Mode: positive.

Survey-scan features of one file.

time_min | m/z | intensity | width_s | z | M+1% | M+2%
13.67 | 417.249 | 1.5e1 | 5 | - | - | -
13.67 | 142.994 | 1.5e1 | 5 | - | - | -
13.68 | 336.325 | 1.7e1 | 2 | - | - | -
13.68 | 101.009 | 1.2e1 | 8 | - | - | -
13.70 | 115.967 | 4.2e1 | 14 | - | - | -
13.71 | 447.250 | 4.4e1 | 10 | - | - | -
13.71 | 312.261 | 3.7e1 | 7 | - | - | -
13.72 | 141.957 | 2.5e1 | 5 | - | - | -
13.72 | 270.095 | 2.2e1 | 7 | - | - | -
13.72 | 473.270 | 1.9e1 | 5 | - | - | -
13.73 | 304.972 | 1.3e1 | 4 | - | - | -
13.74 | 465.259 | 5.5e1 | 9 | - | - | -
13.74 | 539.186 | 4.3e1 | 11 | - | - | -
13.74 | 223.985 | 2.0e1 | 3 | - | - | -
13.74 | 156.986 | 1.1e1 | 4 | - | - | -
13.75 | 336.325 | 1.3e1 | 5 | - | - | -
13.76 | 447.255 | 5.0e1 | 7 | - | - | -
13.77 | 137.965 | 1.3e1 | 7 | - | - | -
13.77 | 506.251 | 1.3e1 | 5 | - | - | -
13.78 | 243.884 | 3.9e1 | 7 | - | - | -
13.78 | 290.611 | 1.5e1 | 8 | - | - | -
13.78 | 143.962 | 5.2e1 | 45 | - | - | -
13.80 | 506.261 | 1.9e1 | 4 | - | - | -
13.80 | 417.237 | 1.5e1 | 5 | - | - | -
13.81 | 101.010 | 1.3e1 | 15 | - | - | -
13.82 | 245.883 | 2.3e1 | 4 | - | - | -
13.83 | 158.965 | 1.9e1 | 3 | - | - | -
13.83 | 113.015 | 3.6e1 | 65 | - | - | -
13.83 | 142.992 | 2.1e1 | 10 | - | - | -
13.83 | 483.265 | 1.7e1 | 3 | - | - | -
13.84 | 186.982 | 3.0e1 | 14 | - | - | -
13.85 | 312.267 | 1.5e1 | 3 | - | - | -
13.86 | 182.968 | 3.4e1 | 4 | - | - | -
13.87 | 114.016 | 1.5e1 | 6 | - | - | -
13.88 | 115.968 | 2.4e1 | 3 | - | - | -
13.88 | 156.988 | 1.1e1 | 5 | - | - | -
13.89 | 154.972 | 1.2e1 | 4 | - | - | -
13.89 | 158.959 | 1.8e1 | 9 | - | - | -
13.90 | 417.243 | 1.3e1 | 2 | - | - | -
13.90 | 125.966 | 1.0e1 | 6 | - | - | -
13.92 | 243.884 | 5.1e1 | 12 | - | - | -
13.92 | 241.885 | 1.9e1 | 3 | - | - | -
13.92 | 137.968 | 1.3e1 | 8 | - | - | -
13.92 | 291.888 | 1.1e1 | 6 | - | - | -
13.93 | 284.910 | 2.3e1 | 7 | - | - | -
13.94 | 245.882 | 2.4e1 | 6 | - | - | -
13.94 | 145.956 | 2.4e1 | 20 | - | - | -
13.95 | 223.987 | 2.1e1 | 3 | - | - | -
13.95 | 113.964 | 1.6e1 | 6 | - | - | -
13.96 | 140.997 | 5.6e1 | 27 | - | - | -
13.96 | 186.978 | 3.2e1 | 5 | - | - | -
13.96 | 142.987 | 2.1e1 | 10 | - | - | -
13.97 | 117.962 | 1.6e1 | 14 | - | - | -
13.98 | 101.508 | 1.3e1 | 10 | - | - | -
13.99 | 101.069 | 2.0e1 | 7 | - | - | -
13.99 | 156.989 | 1.6e1 | 3 | - | - | -
14.00 | 241.882 | 2.2e1 | 5 | - | - | -
14.02 | 223.991 | 2.1e1 | 4 | - | - | -
14.05 | 100.955 | 1.0e1 | 5 | - | - | -
14.05 | 413.267 | 9.7e0 | 3 | - | - | -
14.05 | 100.961 | 1.2e1 | 5 | - | - | -
14.06 | 101.008 | 1.3e1 | 3 | - | - | -
14.07 | 158.966 | 2.2e1 | 7 | - | - | -
14.07 | 399.308 | 1.5e1 | 6 | - | - | -
14.07 | 114.013 | 1.1e1 | 4 | - | - | -
14.09 | 263.239 | 1.3e1 | 4 | - | - | -
14.10 | 243.882 | 4.9e1 | 6 | - | - | -
14.10 | 337.272 | 1.9e1 | 8 | - | - | -
14.10 | 113.966 | 1.3e1 | 8 | - | - | -
14.11 | 185.987 | 1.1e1 | 4 | - | - | -
14.12 | 443.335 | 1.4e1 | 11 | - | - | -
14.13 | 337.147 | 2.0e1 | 5 | - | - | -
14.14 | 580.587 | 1.0e1 | 4 | - | - | -
14.15 | 138.978 | 1.4e1 | 6 | - | - | -
14.15 | 117.958 | 1.1e1 | 4 | - | - | -
14.16 | 141.983 | 4.8e1 | 2 | - | - | -
14.16 | 186.984 | 3.6e1 | 3 | - | - | -
14.16 | 466.422 | 1.4e1 | 7 | - | - | -
14.16 | 590.568 | 1.0e1 | 6 | - | - | -
14.16 | 552.544 | 1.1e1 | 4 | - | - | -
14.16 | 244.884 | 9.9e0 | 4 | - | - | -
14.17 | 245.887 | 1.7e1 | 4 | - | - | -
14.17 | 606.590 | 1.0e1 | 5 | - | - | -
14.17 | 336.155 | 1.0e1 | 4 | - | - | -
14.18 | 145.959 | 3.0e1 | 11 | - | - | -
14.19 | 156.990 | 1.2e1 | 3 | - | - | -
14.19 | 574.530 | 9.8e0 | 6 | - | - | -
14.20 | 138.981 | 1.3e1 | 5 | - | - | -
14.20 | 487.350 | 1.2e1 | 8 | - | - | -
14.22 | 182.966 | 3.1e1 | 3 | 1 | 19 | -
14.22 | 391.279 | 1.1e1 | 4 | - | - | -
14.23 | 532.408 | 1.4e1 | 4 | - | - | -
14.24 | 140.998 | 4.4e1 | 11 | - | - | -
14.24 | 733.448 | 3.1e1 | 8 | - | - | -
14.24 | 115.964 | 2.9e1 | 20 | - | - | -
14.24 | 101.071 | 2.2e1 | 26 | - | - | -
14.24 | 142.988 | 1.9e1 | 7 | - | - | -
14.24 | 639.176 | 1.0e1 | 4 | - | - | -
14.25 | 165.988 | 2.1e1 | 11 | - | - | -
14.25 | 590.566 | 1.0e1 | 4 | - | - | -
14.26 | 186.982 | 3.3e1 | 5 | - | - | -
14.26 | 531.400 | 3.2e1 | 10 | - | - | -
14.26 | 417.237 | 1.3e1 | 6 | - | - | -
14.26 | 149.024 | 1.0e1 | 7 | - | - | -
14.27 | 711.458 | 1.5e1 | 4 | - | - | -
14.27 | 125.971 | 1.4e1 | 3 | - | - | -
14.27 | 313.906 | 1.3e1 | 4 | - | - | -
14.27 | 158.964 | 1.3e1 | 11 | - | - | -
14.27 | 256.917 | 1.2e1 | 4 | - | - | -
14.27 | 145.955 | 2.3e1 | 15 | - | - | -
14.27 | 634.612 | 1.1e1 | 5 | - | - | -
14.27 | 590.566 | 1.0e1 | 4 | - | - | -
14.28 | 182.959 | 2.8e1 | 3 | - | - | -
14.28 | 284.912 | 2.4e1 | 2 | - | - | -
14.28 | 550.542 | 1.3e1 | 5 | - | - | -
14.28 | 478.437 | 1.1e1 | 5 | - | - | -
14.30 | 243.883 | 5.3e1 | 14 | - | - | -
14.30 | 144.986 | 1.5e1 | 3 | - | - | -
14.30 | 101.010 | 1.1e1 | 13 | - | - | -
14.31 | 540.553 | 1.3e1 | 5 | - | - | -
14.32 | 223.989 | 2.5e1 | 14 | - | - | -
14.32 | 443.332 | 1.7e1 | 5 | - | - | -
14.32 | 632.604 | 1.3e1 | 3 | 1 | 46 | -
14.32 | 580.577 | 1.2e1 | 8 | - | - | -
14.32 | 100.959 | 1.0e1 | 8 | - | - | -
14.33 | 245.880 | 2.6e1 | 15 | - | - | -
14.33 | 526.523 | 1.5e1 | 4 | - | - | -
14.34 | 182.966 | 3.4e1 | 6 | - | - | -
14.34 | 142.991 | 2.3e1 | 15 | - | - | -
14.35 | 578.576 | 1.4e1 | 8 | - | - | -
14.35 | 101.506 | 1.3e1 | 9 | - | - | -
14.35 | 524.514 | 1.2e1 | 4 | - | - | -
14.35 | 138.979 | 1.0e1 | 3 | - | - | -
14.35 | 634.642 | 1.0e1 | 3 | - | - | -
14.36 | 286.912 | 1.4e1 | 7 | - | - | -
14.36 | 101.008 | 1.3e1 | 5 | - | - | -
14.36 | 550.529 | 1.1e1 | 5 | - | - | -
14.37 | 312.269 | 1.4e1 | 3 | - | - | -
14.37 | 540.561 | 1.2e1 | 4 | - | - | -
14.37 | 337.273 | 1.0e1 | 7 | - | - | -
14.38 | 449.269 | 1.4e1 | 4 | - | - | -
14.38 | 608.629 | 1.0e1 | 5 | - | - | -
14.39 | 492.455 | 1.1e1 | 4 | - | - | -
14.40 | 311.255 | 5.3e1 | 6 | - | - | -
14.40 | 117.960 | 1.7e1 | 7 | - | - | -
14.41 | 592.576 | 1.6e1 | 13 | - | - | -
14.41 | 449.249 | 1.2e1 | 5 | - | - | -
14.41 | 636.632 | 1.0e1 | 5 | - | - | -
14.42 | 594.589 | 1.4e1 | 5 | - | - | -
14.42 | 554.571 | 1.1e1 | 4 | - | - | -
14.43 | 241.887 | 2.2e1 | 11 | - | - | -
14.43 | 520.495 | 1.3e1 | 5 | - | - | -
14.44 | 443.339 | 1.6e1 | 3 | - | - | -
14.44 | 632.613 | 1.3e1 | 4 | - | - | -
14.44 | 102.126 | 1.0e1 | 7 | - | - | -
14.44 | 244.891 | 1.0e1 | 4 | - | - | -
14.44 | 145.959 | 2.6e1 | 8 | - | - | -
14.44 | 241.882 | 1.7e1 | 7 | - | - | -
14.45 | 483.277 | 2.0e1 | 4 | - | - | -
14.45 | 312.263 | 1.9e1 | 5 | - | - | -
14.45 | 291.609 | 1.1e1 | 9 | - | - | -
14.45 | 620.600 | 1.1e1 | 6 | - | - | -
14.45 | 586.534 | 1.0e1 | 4 | - | - | -
14.46 | 494.469 | 1.4e1 | 4 | - | - | -
14.46 | 138.977 | 1.3e1 | 5 | - | - | -
14.46 | 607.167 | 1.2e1 | 5 | - | - | -
14.46 | 578.564 | 1.2e1 | 6 | - | - | -
14.47 | 112.517 | 4.3e1 | 59 | - | - | -
14.47 | 594.600 | 1.6e1 | 4 | - | - | -
14.47 | 158.963 | 1.6e1 | 9 | - | - | -
14.47 | 113.965 | 1.4e1 | 9 | - | - | -
14.48 | 186.980 | 3.7e1 | 15 | - | - | -
14.48 | 480.458 | 1.3e1 | 3 | - | - | -
14.48 | 532.491 | 1.1e1 | 3 | - | - | -
14.49 | 145.954 | 2.5e1 | 5 | - | - | -
14.49 | 540.193 | 2.1e1 | 7 | - | - | -
14.49 | 634.621 | 1.3e1 | 8 | - | - | -
14.49 | 538.541 | 1.2e1 | 3 | - | - | -
14.50 | 537.209 | 1.2e1 | 5 | - | - | -
14.50 | 574.548 | 1.2e1 | 5 | - | - | -
14.50 | 182.190 | 1.1e1 | 5 | - | - | -
14.50 | 522.486 | 1.0e1 | 4 | - | - | -
14.51 | 290.611 | 1.7e1 | 6 | - | - | -
14.51 | 554.561 | 1.4e1 | 6 | - | - | -
14.51 | 610.625 | 1.2e1 | 3 | - | - | -
14.51 | 543.186 | 1.0e1 | 3 | - | - | -
14.52 | 271.094 | 3.0e1 | 11 | - | - | -
14.53 | 478.431 | 1.0e1 | 4 | - | - | -
14.53 | 101.009 | 1.0e1 | 6 | - | - | -
14.53 | 670.604 | 1.0e1 | 5 | - | - | -
14.54 | 639.131 | 2.3e1 | 2 | - | - | -
14.54 | 165.991 | 2.0e1 | 17 | - | - | -
14.54 | 965.538 | 1.1e1 | 7 | - | - | -
14.54 | 154.967 | 1.0e1 | 4 | - | - | -
14.54 | 504.451 | 1.0e1 | 5 | - | - | -
14.55 | 506.255 | 4.2e1 | 21 | - | - | -
14.55 | 223.990 | 2.3e1 | 11 | - | - | -
14.55 | 302.981 | 1.7e1 | 4 | - | - | -
14.55 | 524.514 | 1.1e1 | 4 | - | - | -
14.55 | 243.885 | 5.3e1 | 6 | - | - | -
14.56 | 552.542 | 1.9e1 | 9 | - | - | -
14.56 | 492.455 | 1.6e1 | 9 | - | - | -
14.56 | 101.073 | 1.4e1 | 4 | - | - | -
14.56 | 457.312 | 1.2e1 | 4 | - | - | -
14.56 | 548.523 | 1.2e1 | 6 | - | - | -
14.56 | 539.526 | 1.0e1 | 4 | - | - | -
14.57 | 114.014 | 1.0e1 | 5 | - | - | -
14.58 | 530.475 | 1.1e1 | 4 | - | - | -
14.59 | 290.609 | 1.6e1 | 4 | - | - | -
14.59 | 622.635 | 1.4e1 | 4 | - | - | -
14.59 | 156.994 | 1.3e1 | 7 | - | - | -
14.60 | 540.188 | 2.5e1 | 6 | - | - | -
14.60 | 494.476 | 1.7e1 | 4 | - | - | -
14.60 | 101.509 | 1.2e1 | 12 | - | - | -
14.61 | 448.252 | 5.0e1 | 4 | - | - | -
14.61 | 630.604 | 1.3e1 | 6 | - | - | -
14.62 | 284.916 | 3.2e1 | 9 | - | - | -
14.62 | 467.273 | 2.2e1 | 6 | - | - | -
14.62 | 592.586 | 1.6e1 | 9 | - | - | -
14.62 | 433.236 | 1.1e1 | 4 | - | - | -
14.62 | 632.608 | 1.1e1 | 4 | - | - | -
14.63 | 480.452 | 1.7e1 | 7 | - | - | -
14.63 | 564.555 | 1.7e1 | 5 | - | - | -
14.63 | 518.465 | 1.2e1 | 7 | - | - | -
14.63 | 113.967 | 1.1e1 | 6 | - | - | -
14.64 | 141.984 | 4.9e1 | 16 | - | - | -
14.64 | 256.267 | 3.7e1 | 3 | - | - | -
14.64 | 624.630 | 1.3e1 | 6 | - | - | -
14.64 | 542.185 | 1.1e1 | 8 | - | - | -
14.65 | 639.136 | 2.8e1 | 6 | - | - | -
14.65 | 245.881 | 2.3e1 | 5 | - | - | -
14.65 | 578.186 | 1.6e1 | 3 | - | - | -
14.65 | 532.485 | 1.5e1 | 5 | - | - | -
14.65 | 149.024 | 1.1e1 | 6 | - | - | -
14.65 | 518.476 | 1.5e1 | 6 | - | - | -
14.65 | 522.498 | 1.4e1 | 6 | - | - | -
14.65 | 540.545 | 1.3e1 | 3 | - | - | -
14.65 | 101.963 | 1.0e1 | 5 | - | - | -
14.66 | 637.300 | 5.1e1 | 3 | 1 | 52 | -
14.66 | 590.563 | 2.2e1 | 15 | - | - | -
14.66 | 538.532 | 2.0e1 | 10 | - | - | -
14.66 | 562.533 | 1.8e1 | 8 | - | - | -
14.66 | 454.433 | 1.3e1 | 5 | - | - | -
14.66 | 965.520 | 1.2e1 | 6 | - | - | -
14.67 | 507.272 | 3.4e1 | 9 | - | - | -
14.67 | 271.094 | 3.0e1 | 5 | - | - | -
14.67 | 494.471 | 2.4e1 | 8 | - | - | -
14.67 | 622.624 | 1.9e1 | 4 | - | - | -
14.67 | 641.111 | 1.2e1 | 7 | - | - | -
14.68 | 290.608 | 2.3e1 | 3 | - | - | -
14.68 | 483.277 | 2.1e1 | 8 | 1 | 33 | -
14.68 | 634.630 | 1.4e1 | 7 | - | - | -
14.68 | 609.617 | 1.2e1 | 5 | - | - | -
14.69 | 594.598 | 1.9e1 | 8 | - | - | -
14.69 | 550.528 | 1.7e1 | 8 | - | - | -
14.69 | 574.518 | 1.0e1 | 4 | - | - | -
14.70 | 140.995 | 5.4e1 | 34 | - | - | -
14.70 | 550.539 | 1.8e1 | 6 | - | - | -
14.70 | 566.559 | 1.8e1 | 5 | - | - | -
14.70 | 241.888 | 1.8e1 | 9 | - | - | -
14.70 | 648.635 | 1.4e1 | 9 | - | - | -
14.70 | 314.266 | 1.2e1 | 5 | - | - | -
14.71 | 144.984 | 1.9e1 | 5 | - | - | -
14.71 | 646.609 | 1.3e1 | 5 | - | - | -
14.71 | 117.957 | 1.0e1 | 3 | - | - | -
14.71 | 284.913 | 3.3e1 | 3 | - | - | -
14.71 | 537.193 | 1.4e1 | 7 | - | - | -
14.71 | 630.598 | 1.0e1 | 5 | - | - | -
14.72 | 527.236 | 1.9e1 | 3 | - | - | -
14.72 | 568.579 | 1.6e1 | 5 | - | - | -
14.73 | 186.978 | 4.3e1 | 5 | - | - | -
14.73 | 100.956 | 1.1e1 | 5 | - | - | -
14.74 | 596.604 | 2.0e1 | 4 | - | - | -
14.74 | 566.559 | 1.8e1 | 5 | - | - | -
14.74 | 616.576 | 1.2e1 | 5 | - | - | -
14.74 | 687.129 | 1.1e1 | 5 | - | - | -
14.75 | 554.561 | 2.0e1 | 5 | - | - | -
14.75 | 494.477 | 1.8e1 | 7 | - | - | -
14.75 | 110.018 | 1.5e1 | 13 | - | - | -
14.75 | 286.912 | 1.5e1 | 4 | - | - | -
14.75 | 484.479 | 1.3e1 | 6 | - | - | -
14.75 | 313.908 | 1.1e1 | 3 | - | - | -
14.76 | 290.606 | 2.2e1 | 8 | - | - | -
14.76 | 562.521 | 1.8e1 | 3 | - | - | -
14.76 | 516.457 | 1.0e1 | 12 | - | - | -
14.76 | 510.504 | 2.2e1 | 4 | 1 | 51 | -
14.76 | 582.592 | 1.4e1 | 5 | - | - | -
14.76 | 158.968 | 1.3e1 | 5 | - | - | -
14.76 | 631.608 | 1.0e1 | 6 | - | - | -
14.77 | 566.566 | 2.9e1 | 5 | - | - | -
14.77 | 578.562 | 2.3e1 | 5 | - | - | -
14.78 | 182.961 | 3.4e1 | 8 | - | - | -
14.78 | 534.497 | 2.3e1 | 4 | - | - | -
14.78 | 608.620 | 2.2e1 | 5 | - | - | -
14.78 | 478.449 | 1.3e1 | 5 | - | - | -
14.79 | 506.476 | 2.6e1 | 3 | - | - | -
14.79 | 467.272 | 2.3e1 | 8 | - | - | -
14.79 | 524.518 | 1.8e1 | 11 | - | - | -
14.79 | 550.538 | 1.7e1 | 4 | - | - | -
14.79 | 537.498 | 1.1e1 | 5 | - | - | -
14.80 | 270.097 | 5.2e1 | 10 | - | - | -
14.81 | 634.636 | 2.0e1 | 5 | - | - | -
14.81 | 468.454 | 1.9e1 | 6 | - | - | -
14.81 | 542.191 | 1.6e1 | 9 | - | - | -
14.81 | 114.016 | 1.2e1 | 13 | - | - | -
14.81 | 570.502 | 1.1e1 | 3 | - | - | -
14.81 | 301.149 | 1.0e1 | 6 | - | - | -
14.82 | 271.097 | 2.6e1 | 3 | - | - | -
14.82 | 652.653 | 1.4e1 | 4 | - | - | -
14.82 | 509.499 | 1.3e1 | 7 | - | - | -
14.82 | 551.526 | 1.2e1 | 5 | - | - | -
14.82 | 595.612 | 1.2e1 | 5 | - | - | -
14.82 | 540.193 | 2.7e1 | 16 | - | - | -
14.82 | 564.549 | 2.4e1 | 5 | - | - | -
14.82 | 605.582 | 1.6e1 | 4 | - | - | -
14.83 | 448.254 | 5.2e1 | 11 | - | - | -
14.83 | 482.470 | 2.6e1 | 12 | 1 | 38 | -
14.83 | 494.468 | 2.5e1 | 7 | - | - | -
14.83 | 302.978 | 2.3e1 | 14 | - | - | -
14.83 | 241.886 | 1.9e1 | 5 | - | - | -
14.83 | 928.229 | 1.1e1 | 4 | - | - | -
14.84 | 468.446 | 1.7e1 | 5 | - | - | -
14.84 | 565.546 | 1.5e1 | 10 | - | - | -
14.84 | 561.519 | 1.2e1 | 6 | - | - | -
14.84 | 533.500 | 1.0e1 | 5 | - | - | -
14.85 | 548.509 | 2.4e1 | 4 | - | - | -
14.85 | 576.541 | 2.2e1 | 8 | - | - | -
14.85 | 568.589 | 2.1e1 | 5 | - | - | -
14.85 | 270.594 | 1.8e1 | 7 | - | - | -
14.85 | 685.130 | 1.6e1 | 12 | - | - | -
14.86 | 622.619 | 1.9e1 | 5 | - | - | -
14.86 | 630.595 | 1.6e1 | 6 | - | - | -
14.86 | 290.613 | 1.6e1 | 9 | - | - | -
14.86 | 647.636 | 1.2e1 | 4 | - | - | -
14.87 | 449.260 | 2.0e1 | 14 | - | - | -
14.87 | 544.486 | 1.3e1 | 4 | - | - | -
14.87 | 485.288 | 1.2e1 | 3 | - | - | -
14.87 | 647.440 | 1.0e1 | 5 | - | - | -
14.87 | 554.567 | 2.3e1 | 12 | - | - | -
14.87 | 536.519 | 2.1e1 | 4 | - | - | -
14.87 | 540.535 | 2.0e1 | 4 | - | - | -
14.87 | 572.510 | 1.6e1 | 6 | - | - | -
14.87 | 633.630 | 1.1e1 | 4 | - | - | -
14.88 | 448.258 | 4.2e1 | 3 | - | - | -
14.88 | 282.280 | 2.9e1 | 7 | - | - | -
14.88 | 580.577 | 2.8e1 | 9 | - | - | -
14.88 | 524.512 | 2.6e1 | 3 | - | - | -
14.88 | 532.477 | 2.3e1 | 6 | - | - | -
14.89 | 558.501 | 1.4e1 | 4 | - | - | -
14.89 | 652.662 | 1.3e1 | 3 | - | - | -
14.89 | 563.530 | 1.0e1 | 3 | - | - | -
14.90 | 594.589 | 3.0e1 | 6 | - | - | -
14.90 | 526.530 | 2.8e1 | 6 | - | - | -
14.90 | 552.549 | 2.4e1 | 6 | - | - | -
14.90 | 604.570 | 2.3e1 | 10 | - | - | -
14.90 | 634.622 | 2.1e1 | 4 | - | - | -
14.90 | 582.584 | 2.0e1 | 6 | - | - | -
14.90 | 146.977 | 1.8e1 | 4 | - | - | -
14.90 | 647.646 | 1.4e1 | 3 | - | - | -
14.90 | 113.964 | 1.3e1 | 7 | - | - | -
14.90 | 656.598 | 1.2e1 | 5 | - | - | -
14.90 | 112.963 | 1.2e1 | 4 | - | - | -
14.90 | 137.965 | 1.1e1 | 7 | - | - | -
14.91 | 144.986 | 2.5e1 | 4 | - | - | -
14.91 | 286.907 | 2.1e1 | 9 | - | - | -
14.91 | 635.624 | 2.0e1 | 9 | - | - | -
14.91 | 504.463 | 1.2e1 | 2 | - | - | -
14.92 | 241.885 | 2.6e1 | 2 | - | - | -
14.92 | 618.586 | 2.4e1 | 7 | - | - | -
14.92 | 588.548 | 1.9e1 | 10 | - | - | -
14.92 | 518.471 | 1.8e1 | 16 | - | - | -
14.92 | 498.510 | 1.4e1 | 5 | - | - | -
14.92 | 685.139 | 1.4e1 | 5 | - | - | -
14.92 | 589.542 | 1.3e1 | 3 | - | - | -
14.92 | 158.980 | 1.1e1 | 5 | - | - | -
14.93 | 546.505 | 2.6e1 | 12 | - | - | -
14.93 | 536.512 | 2.3e1 | 3 | - | - | -
14.93 | 676.669 | 1.8e1 | 5 | - | - | -
14.93 | 591.570 | 1.5e1 | 5 | - | - | -
14.93 | 530.470 | 1.5e1 | 5 | - | - | -
14.93 | 537.182 | 1.5e1 | 6 | - | - | -
14.93 | 767.462 | 1.3e1 | 3 | - | - | -
14.93 | 707.105 | 1.1e1 | 8 | - | - | -
14.93 | 522.496 | 3.3e1 | 5 | - | - | -
14.93 | 270.600 | 1.7e1 | 9 | - | - | -
14.93 | 691.461 | 1.4e1 | 6 | - | - | -
14.93 | 549.530 | 1.1e1 | 4 | - | - | -
14.94 | 284.910 | 3.9e1 | 7 | - | - | -
14.94 | 692.684 | 1.6e1 | 6 | - | - | -
14.94 | 628.588 | 1.3e1 | 5 | - | - | -
14.94 | 154.966 | 9.8e0 | 7 | - | - | -
14.95 | 448.250 | 4.2e1 | 8 | - | - | -
14.95 | 510.500 | 3.6e1 | 12 | - | - | -
14.95 | 592.578 | 3.0e1 | 7 | - | - | -
14.95 | 534.505 | 2.8e1 | 10 | - | - | -
14.95 | 543.197 | 1.8e1 | 6 | - | - | -
14.95 | 290.607 | 1.8e1 | 5 | - | - | -
14.95 | 478.444 | 1.6e1 | 6 | - | - | -
14.95 | 567.557 | 1.5e1 | 3 | - | - | -
14.95 | 547.503 | 1.3e1 | 4 | - | - | -
